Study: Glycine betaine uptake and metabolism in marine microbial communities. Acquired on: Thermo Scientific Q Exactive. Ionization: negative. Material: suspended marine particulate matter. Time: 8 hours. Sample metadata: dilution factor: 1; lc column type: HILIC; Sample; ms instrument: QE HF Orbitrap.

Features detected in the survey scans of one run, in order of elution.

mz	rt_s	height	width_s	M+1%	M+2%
337.3896	1237	9.5e4	10	-	-
565.8053	1238	1.2e5	12	-	-
61.0270	1239	3.2e5	46	-	-
144.0558	1239	1.9e5	12	-	-
107.0372	1239	1.3e5	12	-	-
138.0187	1240	1.5e5	29	-	-
283.9066	1241	1.9e5	71	-	-
417.8560	1242	4.1e5	6	-	-
89.0232	1242	1.4e5	15	-	-
101.0345	1242	1.3e5	14	-	-
389.8713	1243	2.7e5	10	-	-
356.8852	1243	3.6e5	48	-	-
409.8674	1243	3.1e5	22	-	-
280.8978	1243	1.1e5	16	-	-
61.0026	1244	6.3e5	9	-	-
164.0458	1244	2.6e5	21	-	-
352.8944	1244	1.7e5	9	-	-
112.9981	1244	1.5e5	22	-	-
160.0621	1245	2.0e5	6	-	-
545.8100	1245	1.7e5	31	-	-
127.0503	1245	1.6e5	13	-	-
515.8310	1245	1.4e5	14	-	-
442.8532	1246	1.6e5	15	-	-
447.8334	1246	1.6e5	36	-	-
548.8187	1246	1.2e5	4	-	-
156.0558	1246	1.2e5	6	-	-
139.0503	1247	2.0e5	27	-	-
308.8831	1247	1.6e5	27	-	-
618.7877	1247	1.0e5	8	-	-
116.0244	1248	2.4e5	12	-	-
150.0300	1248	2.2e5	19	-	-
135.0554	1248	2.1e5	23	-	-
191.0570	1248	2.0e5	9	-	-
210.0782	1248	2.0e5	15	-	-
217.0727	1248	1.6e5	7	-	-
203.0933	1248	1.4e5	8	-	-
96.0556	1249	1.8e5	18	-	-
100.0029	1249	1.1e5	32	-	-
154.0613	1249	8.3e4	7	-	-
89.0133	1250	2.0e5	7	-	-
